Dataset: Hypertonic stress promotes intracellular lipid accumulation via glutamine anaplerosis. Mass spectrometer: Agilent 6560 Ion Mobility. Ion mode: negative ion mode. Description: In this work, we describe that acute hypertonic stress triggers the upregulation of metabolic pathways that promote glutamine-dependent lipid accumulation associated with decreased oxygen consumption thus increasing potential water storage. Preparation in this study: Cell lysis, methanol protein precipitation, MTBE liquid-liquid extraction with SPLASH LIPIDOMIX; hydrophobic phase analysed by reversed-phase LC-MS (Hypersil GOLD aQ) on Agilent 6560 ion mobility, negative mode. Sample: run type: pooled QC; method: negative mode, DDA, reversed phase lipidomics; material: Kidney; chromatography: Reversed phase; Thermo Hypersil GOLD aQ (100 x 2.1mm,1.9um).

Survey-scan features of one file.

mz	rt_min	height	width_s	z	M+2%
751.0342	19.68	3.8e3	7	-	-
939.0599	19.68	3.8e3	93	-	-
329.0032	19.68	3.5e3	8	-	-
917.0564	19.68	3.3e3	42	-	-
547.0234	19.69	4.4e3	6	-	-
421.0129	19.69	4.3e3	29	-	-
451.0038	19.69	4.2e3	14	-	-
415.0108	19.69	4.1e3	7	-	-
669.0315	19.69	4.0e3	6	-	-
559.0308	19.69	3.8e3	6	-	-
411.0070	19.69	3.6e3	8	-	-
475.0201	19.69	3.5e3	15	-	-
571.0219	19.69	3.5e3	14	-	-
667.0340	19.69	3.3e3	17	-	-
529.0227	19.71	4.5e3	16	-	-
593.0323	19.71	4.4e3	81	-	-
287.0021	19.71	4.2e3	7	-	-
453.0156	19.71	4.1e3	40	-	-
597.0303	19.71	4.1e3	17	-	-
791.0454	19.71	4.0e3	109	-	-
639.0354	19.71	3.6e3	33	-	-
345.0103	19.71	3.6e3	9	-	-
609.0303	19.72	4.5e3	26	-	-
313.0079	19.72	4.0e3	15	-	-
619.0311	19.72	3.9e3	122	-	-
735.0453	19.72	3.5e3	137	-	-
875.0517	19.72	3.5e3	16	-	-
625.0325	19.74	4.6e3	198	-	-
415.0157	19.74	4.6e3	54	-	-
445.0166	19.74	4.3e3	14	-	-
673.0363	19.74	3.9e3	95	-	-
369.0092	19.74	3.9e3	13	-	-
637.0332	19.74	3.9e3	104	-	-
228.9908	19.74	3.8e3	46	-	-
230.9873	19.74	3.5e3	12	-	-
667.0410	19.74	3.4e3	7	-	-
587.0308	19.74	3.4e3	8	-	-
483.0133	19.75	4.4e3	22	-	-
627.0329	19.75	4.0e3	8	-	-
555.0263	19.75	3.9e3	33	-	-
721.0436	19.75	3.7e3	15	-	-
765.0430	19.75	3.4e3	21	-	-
832.6064	19.75	3.3e3	56	-	-
447.0177	19.77	4.4e3	94	-	-
725.0403	19.77	3.9e3	192	-	-
399.0113	19.77	3.9e3	12	-	-
326.9964	19.77	3.8e3	5	-	-
294.9994	19.77	3.7e3	15	-	-
335.0050	19.77	3.7e3	10	-	-
241.0103	19.77	3.7e3	10	-	-
711.0316	19.77	3.7e3	12	-	-
859.0541	19.77	3.4e3	61	-	-
495.0196	19.78	4.3e3	43	-	-
719.0416	19.78	3.9e3	93	-	-
573.0327	19.78	3.8e3	25	-	-
393.0127	19.78	3.8e3	17	-	-
539.0232	19.78	3.6e3	45	-	-
409.0070	19.78	3.6e3	20	-	-
819.0509	19.78	3.5e3	103	-	-
695.0299	19.78	3.4e3	17	-	-
645.0378	19.80	3.9e3	8	-	-
262.9945	19.80	3.8e3	18	-	-
333.0116	19.82	5.2e3	18	-	-
545.0240	19.82	4.7e3	60	-	-
331.0015	19.82	4.5e3	44	-	-
371.0040	19.82	4.3e3	8	-	-
389.0060	19.82	4.1e3	10	-	-
559.0310	19.82	3.9e3	11	-	-
507.0224	19.82	3.9e3	33	-	-
857.0508	19.82	3.8e3	149	-	-
255.0029	19.82	3.7e3	11	-	-
543.0254	19.82	3.7e3	19	-	-
621.0301	19.82	3.6e3	11	-	-
493.0171	19.83	4.7e3	17	-	-
559.0225	19.83	4.2e3	11	-	-
274.9962	19.83	3.8e3	34	-	-
635.0295	19.83	3.7e3	4	-	-
321.0066	19.83	3.7e3	11	-	-
613.0245	19.83	3.7e3	10	-	-
303.0065	19.83	3.6e3	8	-	-
545.0281	19.83	3.5e3	14	-	-
701.0413	19.83	3.4e3	17	-	-
589.0319	19.85	4.2e3	57	-	-
667.0345	19.85	3.5e3	12	-	-
689.0442	19.85	3.5e3	21	-	-
583.0275	19.86	4.5e3	89	-	-
298.9992	19.86	4.5e3	17	-	-
244.9848	19.86	4.1e3	16	-	-
661.0374	19.86	4.1e3	37	-	-
807.0493	19.86	3.9e3	155	-	-
315.0070	19.86	3.9e3	10	-	-
379.0068	19.86	3.8e3	18	-	-
325.0037	19.86	3.8e3	17	-	-
365.0121	19.88	4.5e3	76	-	-
209.0030	19.88	4.3e3	26	-	-
479.0249	19.88	4.2e3	10	-	-
242.9875	19.88	4.1e3	7	-	-
597.0281	19.88	4.1e3	12	-	-
269.0013	19.90	5.8e3	51	-	-
525.0238	19.90	4.1e3	54	-	-
747.0411	19.90	3.9e3	41	-	-
677.0378	19.90	3.8e3	53	-	-
615.0361	19.90	3.7e3	8	-	-
679.0417	19.90	3.5e3	14	-	-
735.0392	19.90	3.3e3	14	-	-
357.0045	19.91	5.6e3	58	-	-
385.0080	19.91	4.4e3	11	-	-
527.0281	19.91	3.7e3	7	-	-
296.9976	19.91	3.7e3	9	-	-
759.0432	19.91	3.5e3	18	-	-
301.0053	19.92	4.4e3	19	-	-
595.0277	19.92	4.1e3	134	-	-
761.0441	19.92	4.1e3	89	-	-
565.0279	19.92	4.1e3	6	-	-
994.9368	19.92	3.9e3	276	-	-
379.0125	19.92	3.8e3	30	-	-
264.9955	19.92	3.7e3	12	-	-
599.0238	19.92	3.6e3	8	-	-
907.0595	19.92	3.4e3	69	-	-
467.0200	19.92	3.3e3	12	-	-
363.0082	19.94	4.7e3	35	-	-
337.0004	19.94	4.2e3	7	-	-
499.0139	19.94	4.2e3	14	-	-
427.0150	19.94	4.1e3	92	-	-
829.0548	19.94	4.0e3	26	-	-
254.9875	19.94	3.9e3	10	-	-
479.0169	19.94	3.9e3	13	-	-
635.0373	19.94	3.8e3	17	-	-
411.0111	19.94	3.7e3	18	-	-
321.0098	19.94	3.3e3	13	-	-
324.9966	19.95	4.2e3	9	-	-
367.0089	19.95	4.0e3	24	-	-
879.0536	19.95	3.9e3	76	-	-
623.0371	19.95	3.8e3	9	-	-
327.0003	19.95	3.7e3	7	-	-
264.9906	19.95	3.6e3	19	-	-
393.0049	19.95	3.5e3	20	-	-
577.0266	19.97	4.1e3	68	-	-
855.0515	19.97	3.6e3	96	-	-
901.0554	19.97	3.6e3	148	-	-
585.0226	19.97	3.5e3	15	-	-
575.0322	19.97	3.3e3	6	-	-
859.0512	19.99	3.5e3	36	-	-
329.0048	19.99	3.4e3	17	-	-
893.0544	19.99	3.4e3	24	-	-
381.0065	20.01	4.7e3	29	-	-
569.0261	20.01	4.5e3	60	-	-
421.0150	20.01	3.6e3	7	-	-
321.0053	20.01	3.6e3	12	-	-
489.0146	20.01	3.5e3	14	-	-
867.0546	20.01	3.5e3	30	-	-
347.0035	20.01	3.5e3	9	-	-
229.1442	20.01	3.3e3	39	-	-
465.0172	20.02	4.5e3	49	-	-
451.0139	20.02	4.3e3	10	-	-
717.0411	20.02	4.0e3	43	-	-
273.0122	20.02	3.8e3	6	-	-
919.0526	20.02	3.7e3	26	-	-
643.0303	20.02	3.4e3	8	-	-
697.0348	20.02	3.4e3	23	-	-
497.0217	20.04	4.7e3	33	-	-
513.0217	20.04	4.3e3	71	-	-
509.0161	20.04	4.3e3	21	-	-
739.0404	20.04	4.1e3	46	-	-
371.0081	20.04	4.0e3	29	-	-
353.0073	20.04	4.0e3	40	-	-
457.0165	20.04	3.9e3	51	-	-
521.0211	20.04	3.6e3	38	-	-
721.0435	20.04	3.5e3	27	-	-
343.0056	20.04	3.5e3	31	-	-
467.0144	20.05	5.1e3	7	-	-
1013.0696	20.05	3.4e3	30	-	-
359.0011	20.07	4.4e3	30	-	-
399.0085	20.07	4.4e3	14	-	-
623.0322	20.07	4.2e3	32	-	-
419.0154	20.07	4.0e3	23	-	-
325.0016	20.07	3.9e3	8	-	-
841.0514	20.07	3.6e3	40	-	-
617.0332	20.07	3.6e3	41	-	-
293.0004	20.07	3.6e3	11	-	-
242.9883	20.08	4.3e3	61	-	-
837.0477	20.08	4.0e3	88	-	-
284.9987	20.08	4.0e3	26	-	-
613.0290	20.08	3.9e3	54	-	-
669.0370	20.08	3.9e3	31	-	-
433.0144	20.08	3.8e3	10	-	-
695.0333	20.08	3.8e3	8	-	-
715.0387	20.10	4.0e3	66	-	-
711.0402	20.10	3.9e3	43	-	-
230.9872	20.10	3.8e3	33	-	-
543.0290	20.10	3.8e3	22	-	-
335.0050	20.10	3.3e3	13	-	-
449.0153	20.11	4.2e3	54	-	-
635.0320	20.11	4.2e3	48	-	-
679.0372	20.11	4.0e3	33	-	-
254.9872	20.11	3.8e3	5	-	-
775.0451	20.11	3.6e3	228	-	-
329.0026	20.11	3.4e3	43	-	-
263.0101	20.11	3.3e3	27	-	-
369.0030	20.13	5.0e3	26	-	-
